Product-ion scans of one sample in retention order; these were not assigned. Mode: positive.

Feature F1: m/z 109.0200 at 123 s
1. 56.965/10
2. 76.998/19
3. 77.999/6
4. 79.021/8
5. 86.004/100
6. 87.004/67
7. 95.009/34
8. 96.010/6

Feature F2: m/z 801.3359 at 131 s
1. 144.081/25
2. 212.128/15
3. 355.205/100
4. 356.209/11

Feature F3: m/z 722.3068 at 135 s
1. 144.081/24
2. 212.128/16
3. 294.052/4
4. 355.202/100
5. 356.206/11
6. 368.113/7
7. 381.061/5

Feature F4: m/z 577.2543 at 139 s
1. 144.081/25
2. 212.128/12
3. 355.202/100
4. 356.205/13

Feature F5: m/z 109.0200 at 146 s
1. 56.965/12
2. 76.998/23
3. 77.999/10
4. 79.021/7
5. 86.004/100
6. 87.004/91
7. 95.009/44
8. 96.010/7

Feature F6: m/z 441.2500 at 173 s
1. 72.082/3
2. 99.081/4
3. 136.137/4
4. 145.029/4
5. 201.038/9
6. 203.055/7
7. 254.777/5
8. 263.198/17
9. 286.341/4
10. 441.248/100

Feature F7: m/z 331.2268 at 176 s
1. 93.070/6
2. 105.070/8
3. 107.049/34
4. 109.101/8
5. 121.101/11
6. 123.044/100
7. 133.065/89
8. 145.065/11
9. 149.060/6
10. 163.076/46
11. 165.055/16
12. 173.096/11
13. 189.091/6
14. 191.107/13
15. 295.205/11
16. 313.216/46
17. 314.219/6
18. 331.229/89

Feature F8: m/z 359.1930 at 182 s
1. 151.072/5
2. 165.091/14
3. 166.094/20
4. 167.097/13
5. 192.102/72
6. 193.105/100
7. 194.108/87
8. 195.111/9
9. 359.195/50

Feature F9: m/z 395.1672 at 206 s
1. 58.066/2
2. 103.115/3
3. 125.899/3
4. 203.081/16
5. 335.103/18
6. 336.086/28
7. 353.114/17
8. 363.143/25
9. 377.151/7
10. 378.135/5
11. 395.165/100

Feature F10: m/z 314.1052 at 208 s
1. 98.071/6
2. 123.080/12
3. 149.060/6
4. 171.064/6
5. 177.055/38
6. 189.054/11
7. 217.086/29
8. 232.928/9
9. 245.082/7
10. 257.054/6
11. 273.076/100
12. 273.145/8

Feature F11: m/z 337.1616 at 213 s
1. 149.086/3
2. 179.995/2
3. 214.159/12
4. 215.144/5
5. 233.982/3
6. 256.169/9
7. 274.179/9
8. 295.056/6
9. 296.060/3
10. 319.152/6
11. 323.116/3
12. 337.162/100

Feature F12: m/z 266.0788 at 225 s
1. 87.044/2
2. 105.070/2
3. 159.081/3
4. 187.075/5
5. 247.132/3
6. 249.075/3
7. 266.079/100

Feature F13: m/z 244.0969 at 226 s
1. 84.960/7
2. 162.973/5
3. 180.985/12
4. 206.045/80
5. 244.097/100

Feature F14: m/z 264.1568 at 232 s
1. 69.034/4
2. 110.058/6
3. 166.084/20
4. 175.039/13
5. 205.050/33
6. 218.021/5
7. 233.045/81
8. 264.157/100

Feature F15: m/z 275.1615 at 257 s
1. 58.961/6
2. 76.971/1
3. 84.960/9
4. 85.017/1
5. 99.987/23
6. 117.998/17
7. 136.008/2
8. 176.840/1
9. 188.968/4
10. 202.046/2
11. 206.979/6
12. 210.951/2
13. 211.984/10
14. 228.960/2
15. 229.995/9
16. 265.057/2
17. 275.162/100

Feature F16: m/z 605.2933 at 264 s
1. 62.982/3
2. 121.028/11
3. 151.040/4
4. 203.069/3
5. 313.100/2
6. 321.128/2
7. 323.146/14
8. 325.102/55
9. 326.105/5
10. 565.111/3
11. 605.294/100

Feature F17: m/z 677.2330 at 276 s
1. 98.976/18
2. 116.986/14
3. 158.997/16
4. 161.013/14
5. 219.018/100
6. 237.028/82
7. 261.028/52
8. 279.040/16
9. 323.117/50
10. 325.132/54
11. 341.127/94
12. 342.134/17
13. 343.144/18
14. 367.142/9
15. 451.164/76
16. 469.175/43
17. 487.187/15
18. 631.225/44

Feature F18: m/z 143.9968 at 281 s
1. 56.965/5
2. 70.013/5
3. 79.018/26
4. 84.960/100
5. 85.040/5
6. 88.023/15
7. 97.008/5
8. 102.970/19
9. 116.972/4
10. 120.024/8
11. 120.981/8
12. 121.966/17
13. 122.019/57

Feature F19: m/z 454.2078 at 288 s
1. 123.044/100
2. 137.060/10
3. 140.069/42
4. 147.044/8
5. 149.060/11
6. 163.075/10
7. 165.054/10
8. 179.070/7
9. 189.091/7
10. 201.092/7
11. 208.866/7
12. 263.107/9
13. 281.116/8
14. 289.002/6
15. 309.112/27
16. 341.138/9
17. 359.149/8
18. 367.087/7

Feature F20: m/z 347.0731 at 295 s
1. 123.044/9
2. 131.049/2
3. 149.060/32
4. 150.063/7
5. 183.065/2
6. 287.053/3
7. 314.042/12
8. 317.029/34
9. 332.053/15
10. 333.057/1
11. 347.077/100

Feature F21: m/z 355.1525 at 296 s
1. 56.899/1
2. 59.036/1
3. 99.920/1
4. 149.060/2
5. 192.102/8
6. 234.113/2
7. 240.074/2
8. 329.064/2
9. 337.106/3
10. 355.152/100

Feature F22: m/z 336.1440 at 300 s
1. 97.065/5
2. 133.026/5
3. 178.085/12
4. 190.120/4
5. 206.079/4
6. 276.156/64
7. 281.129/15
8. 291.086/22
9. 304.152/100
10. 305.155/4
11. 318.167/4

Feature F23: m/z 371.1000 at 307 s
1. 56.966/17
2. 183.034/18
3. 201.044/21
4. 215.059/48
5. 219.055/5
6. 233.070/69
7. 245.068/6
8. 267.093/5
9. 269.070/5
10. 271.050/25
11. 281.106/14
12. 289.061/5
13. 293.139/5
14. 299.117/19
15. 307.086/20
16. 325.096/100
17. 326.099/8
18. 343.108/53

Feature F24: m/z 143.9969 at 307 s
1. 56.965/5
2. 70.013/6
3. 79.018/33
4. 84.960/100
5. 85.040/4
6. 88.023/16
7. 97.008/5
8. 102.970/22
9. 120.024/9
10. 120.981/7
11. 121.966/19
12. 122.019/57

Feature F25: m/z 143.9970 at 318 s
1. 56.965/6
2. 70.013/8
3. 79.018/35
4. 84.960/100
5. 85.040/4
6. 88.023/18
7. 97.008/4
8. 102.970/19
9. 116.972/4
10. 120.024/8
11. 120.981/8
12. 121.966/18
13. 122.019/52

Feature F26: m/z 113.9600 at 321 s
1. 55.935/18
2. 71.029/100
3. 72.937/99
4. 80.035/15
5. 90.001/7
6. 90.948/50
7. 91.001/13
8. 96.081/27
9. 99.006/7
10. 108.958/7
11. 113.964/13

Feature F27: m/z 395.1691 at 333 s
1. 321.096/1
2. 363.143/14
3. 364.146/2
4. 365.158/1
5. 395.169/100

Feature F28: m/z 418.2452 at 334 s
1. 296.139/83
2. 297.142/9
3. 324.134/100
4. 325.137/13
5. 341.161/81
6. 342.164/9

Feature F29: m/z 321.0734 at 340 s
1. 144.825/7
2. 189.127/10
3. 193.049/13
4. 247.934/7
5. 257.080/9
6. 275.092/11
7. 277.108/10
8. 304.229/13
9. 321.072/100

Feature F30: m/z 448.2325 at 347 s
1. 115.976/12
2. 127.089/14
3. 147.056/12
4. 184.076/43
5. 199.084/11
6. 229.097/66
7. 257.092/100
8. 258.098/12
9. 362.152/13
10. 385.192/52
11. 402.219/15
12. 430.214/93
13. 431.215/14

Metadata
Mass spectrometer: Q-Exactive plus
Study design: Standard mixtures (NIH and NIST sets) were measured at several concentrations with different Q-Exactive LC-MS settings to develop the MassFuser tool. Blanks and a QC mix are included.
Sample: material: NIH standard mixture; run type: standard; dose: concentration level 1; method: MS1 resolution 35K, TOP4
Title: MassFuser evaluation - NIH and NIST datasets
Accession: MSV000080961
